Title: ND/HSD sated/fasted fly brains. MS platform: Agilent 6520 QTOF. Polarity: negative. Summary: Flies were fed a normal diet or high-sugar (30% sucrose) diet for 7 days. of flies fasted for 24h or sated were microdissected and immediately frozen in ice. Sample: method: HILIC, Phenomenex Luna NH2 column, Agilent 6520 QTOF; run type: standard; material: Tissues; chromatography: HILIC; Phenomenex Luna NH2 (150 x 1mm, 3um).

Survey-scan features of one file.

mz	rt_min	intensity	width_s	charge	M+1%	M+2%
384.974	19.17	4.6e3	9	1	16	-
343.028	19.17	3.8e3	6	-	-	-
542.075	19.17	3.1e3	7	-	-	-
414.983	19.17	2.9e3	9	-	-	-
286.920	19.17	2.8e3	7	-	-	-
498.980	19.17	2.8e3	6	-	-	-
335.911	19.17	2.7e3	6	-	-	-
534.815	19.17	2.2e3	7	-	-	-
480.968	19.17	1.8e3	6	1	19	-
258.927	19.19	5.0e3	6	-	-	-
183.003	19.19	2.6e3	5	-	-	-
475.848	19.19	2.0e3	9	-	-	-
395.875	19.19	2.0e3	5	-	-	-
518.850	19.21	2.1e3	25	1	41	-
329.033	19.21	1.9e3	15	-	-	-
293.893	19.24	2.1e3	26	-	-	-
96.964	19.26	4.0e3	8	-	-	-
389.052	19.27	5.2e3	6	-	-	-
370.872	19.27	2.7e3	12	-	-	-
352.864	19.27	2.5e3	14	-	-	-
118.944	19.27	1.7e3	8	-	-	-
252.916	19.29	2.0e4	8	-	-	-
348.905	19.29	6.9e3	11	1	18	24
330.895	19.29	5.8e3	8	-	-	-
426.881	19.29	4.1e3	13	-	-	-
310.903	19.29	3.8e3	22	1	25	43
254.914	19.29	3.3e3	8	-	-	-
253.915	19.29	2.6e3	7	-	-	-
408.871	19.29	2.5e3	10	1	23	29
294.890	19.29	2.0e3	22	-	-	-
334.865	19.29	1.9e3	9	-	-	-
292.893	19.31	9.0e3	20	-	-	-
258.922	19.31	6.2e3	27	-	-	-
194.933	19.31	2.1e3	6	-	-	-
288.951	19.37	9.4e3	8	-	-	-
366.928	19.37	6.8e3	8	1	18	15
365.930	19.37	1.9e3	7	-	-	-
289.950	19.37	1.8e3	5	-	-	-
270.935	19.37	1.5e3	10	-	-	-
232.925	19.39	1.4e4	21	-	-	-
